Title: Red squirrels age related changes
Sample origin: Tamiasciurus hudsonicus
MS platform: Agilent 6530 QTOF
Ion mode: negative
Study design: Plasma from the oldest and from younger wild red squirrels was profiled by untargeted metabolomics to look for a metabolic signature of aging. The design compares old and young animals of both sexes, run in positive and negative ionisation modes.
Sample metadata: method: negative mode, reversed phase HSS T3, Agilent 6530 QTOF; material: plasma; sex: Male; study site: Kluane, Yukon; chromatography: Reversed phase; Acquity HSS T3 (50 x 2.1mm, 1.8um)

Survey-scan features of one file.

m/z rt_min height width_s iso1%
493.245 16.89 2.3e3 7 38
257.174 16.90 1.7e3 4 -
523.222 16.92 1.7e3 2 -
636.316 16.92 2.0e3 7 -
327.215 16.92 1.6e3 12 -
477.212 16.93 1.4e3 5 28
594.304 16.94 2.8e3 5 31
514.284 16.94 2.7e3 8 45
596.319 16.96 5.8e3 6 33
365.208 16.96 5.0e3 5 19
397.220 16.96 3.6e3 21 28
242.948 16.97 1.7e3 19 -
429.214 16.97 1.4e3 10 -
219.847 16.98 2.2e3 104 -
363.214 16.98 1.6e3 7 27
411.166 17.01 6.1e3 5 24
401.138 17.01 2.4e3 4 21
530.279 17.02 2.0e3 9 -
327.217 17.03 4.1e3 10 -
221.946 17.06 2.7e3 200 -
628.347 17.07 5.9e3 5 -
381.226 17.07 1.8e3 5 26
333.207 17.07 4.4e3 5 21
335.222 17.07 2.3e3 6 -
407.280 17.08 4.1e3 5 26
323.186 17.08 4.0e3 6 17
594.305 17.08 3.2e3 6 30
498.288 17.08 2.4e3 9 -
259.137 17.10 2.3e3 6 -
285.206 17.12 3.4e3 5 21
413.217 17.12 3.2e3 5 27
185.118 17.12 6.5e3 9 14
239.129 17.12 4.5e3 5 -
636.318 17.13 1.5e3 6 -
201.149 17.15 2.9e3 5 18
592.289 17.16 2.3e3 5 46
227.129 17.18 4.0e3 5 22
295.116 17.18 1.8e3 6 -
625.357 17.18 1.5e3 5 -
427.228 17.19 2.1e3 15 -
331.243 17.20 2.5e3 8 15
417.207 17.20 1.5e3 7 -
628.347 17.21 6.5e3 6 33
387.191 17.22 2.0e3 13 33
402.249 17.22 2.4e3 16 -
359.170 17.23 2.5e3 13 -
215.164 17.23 1.8e3 5 -
463.203 17.24 2.1e3 10 34
514.283 17.27 7.0e3 8 34
583.309 17.27 1.8e3 5 -
571.258 17.27 1.6e3 12 51
512.269 17.28 7.9e3 8 46
265.853 17.29 1.6e3 8 -
319.176 17.30 5.3e3 6 20
506.252 17.30 5.0e3 6 38
309.206 17.32 2.2e3 7 -
327.218 17.33 4.8e3 8 18
477.249 17.33 3.1e3 5 28
134.891 17.33 1.8e3 47 -
347.186 17.34 2.1e3 6 30
662.292 17.34 1.8e3 5 -
584.278 17.35 2.7e3 4 54
213.149 17.35 2.1e3 5 -
255.079 17.37 1.7e3 5 -
323.186 17.41 3.1e3 5 36
365.207 17.41 2.1e3 4 -
359.170 17.42 3.5e3 11 24
265.852 17.43 1.7e3 79 -
676.336 17.44 1.6e3 8 41
175.021 17.44 1.5e3 23 -
309.171 17.47 8.9e3 6 23
521.203 17.47 1.5e3 5 -
134.892 17.49 1.8e3 6 -
255.121 17.50 8.3e3 5 17
523.255 17.50 4.2e3 7 33
245.092 17.50 4.2e3 5 -
247.086 17.50 2.0e3 8 -
223.111 17.50 1.6e3 6 -
413.217 17.51 1.9e3 7 27
586.281 17.51 1.5e3 18 -
565.230 17.52 1.7e3 6 40
141.128 17.52 1.5e3 5 -
595.308 17.52 5.2e3 9 -
584.276 17.52 3.0e3 8 -
627.360 17.53 1.5e3 5 -
134.883 17.55 1.6e3 4 -
415.230 17.57 1.5e3 8 -
598.334 17.57 1.5e3 5 31
211.134 17.57 3.9e3 5 19
329.152 17.57 1.9e3 6 28
110.976 17.57 1.5e3 100 -
361.164 17.58 2.6e3 5 21
597.320 17.59 1.5e3 13 -
388.271 17.61 3.4e3 6 25
219.850 17.61 1.5e3 5 -
349.202 17.62 2.0e3 5 -
355.211 17.63 1.8e3 5 -
411.201 17.63 1.5e3 7 29
134.864 17.64 1.6e3 5 -
323.197 17.64 1.5e3 3 -
626.330 17.65 3.4e3 5 -
242.947 17.66 1.7e3 34 -
506.253 17.67 5.5e3 5 32
541.335 17.68 1.7e3 5 34
463.233 17.69 3.0e3 5 29
511.257 17.70 2.9e3 6 -
584.278 17.70 2.0e3 5 37
498.289 17.71 3.2e3 15 -
134.884 17.71 1.6e3 5 -
323.185 17.71 1.5e3 7 -
512.266 17.72 1.4e3 11 -
513.271 17.73 2.6e3 6 -
134.892 17.73 1.9e3 5 -
495.259 17.75 1.9e3 7 42
209.834 17.77 1.9e3 172 -
325.199 17.77 1.5e3 7 -
309.172 17.78 3.5e3 6 19
419.209 17.79 3.9e3 5 24
211.133 17.79 3.3e3 5 17
325.202 17.79 1.7e3 7 -
249.149 17.80 2.5e3 4 -
351.216 17.81 1.5e3 14 -
514.284 17.83 4.1e3 9 33
634.301 17.83 2.4e3 7 -
293.175 17.84 4.5e3 5 21
333.207 17.84 3.2e3 5 27
593.259 17.85 2.5e3 4 -
626.330 17.86 2.8e3 5 47
491.301 17.87 3.7e3 4 32
565.230 17.87 2.2e3 10 -
653.351 17.88 1.6e3 6 45
429.246 17.89 2.2e3 8 27
495.260 17.91 1.8e3 5 -
361.202 17.92 2.9e3 5 27
496.272 17.93 1.9e3 9 -
662.293 17.94 5.5e3 5 41
559.220 17.94 2.7e3 5 31
134.864 17.94 1.6e3 24 -
349.203 17.95 2.8e3 6 31
652.271 17.95 2.2e3 4 -
511.258 17.95 1.5e3 3 -
233.121 17.96 4.8e3 5 11
403.249 17.97 2.0e3 5 29
247.132 17.97 1.7e3 6 27
221.843 17.98 1.5e3 37 -
627.372 17.99 4.8e3 5 45
417.205 17.99 1.7e3 14 -
626.333 18.00 2.9e3 5 -
551.323 18.02 6.3e3 5 39
427.232 18.02 1.9e3 10 -
531.308 18.03 3.6e3 5 33
506.252 18.03 2.1e3 5 39
253.144 18.04 2.0e3 4 -
513.272 18.06 4.6e3 6 36
612.314 18.06 2.0e3 6 31
350.105 18.08 2.4e3 4 19
273.171 18.08 1.4e3 5 -
265.852 18.08 1.9e3 84 -
662.293 18.09 5.5e3 5 39
652.267 18.09 1.9e3 6 36
673.307 18.10 4.2e3 7 38
525.342 18.12 2.2e3 5 36
327.218 18.12 2.2e3 7 -
243.159 18.13 5.2e3 6 20
259.191 18.13 3.8e3 5 -
564.333 18.13 2.3e3 5 37
243.161 18.14 4.6e3 5 22
586.291 18.15 7.2e3 5 36
496.274 18.15 6.6e3 9 -
257.175 18.15 4.4e3 5 20
523.257 18.15 1.7e3 12 52
627.344 18.15 1.5e3 6 38
664.308 18.16 4.0e3 5 32
506.252 18.16 2.6e3 5 43
211.134 18.16 2.0e3 3 -
167.144 18.17 2.4e3 5 -
242.950 18.17 1.5e3 7 -
497.277 18.18 2.6e3 9 -
134.892 18.18 2.0e3 24 -
235.857 18.19 1.5e3 12 -
267.848 18.20 1.5e3 51 -
201.887 18.21 1.6e3 6 -
567.316 18.21 1.6e3 6 -
233.121 18.22 3.7e3 5 15
286.130 18.23 1.7e3 16 -
508.268 18.24 5.4e3 5 31
626.331 18.24 3.7e3 10 -
242.946 18.24 1.8e3 14 -
285.126 18.27 8.6e3 18 -
213.149 18.30 4.5e3 5 17
339.102 18.30 3.8e3 5 29
242.949 18.30 1.9e3 5 -
566.278 18.31 1.5e3 9 -
672.294 18.36 1.8e3 11 -
134.864 18.36 1.6e3 11 -
637.359 18.36 1.4e3 6 -
541.339 18.37 5.9e3 5 28
651.339 18.38 2.1e3 9 48
531.307 18.38 1.9e3 5 33
542.340 18.38 1.9e3 5 27
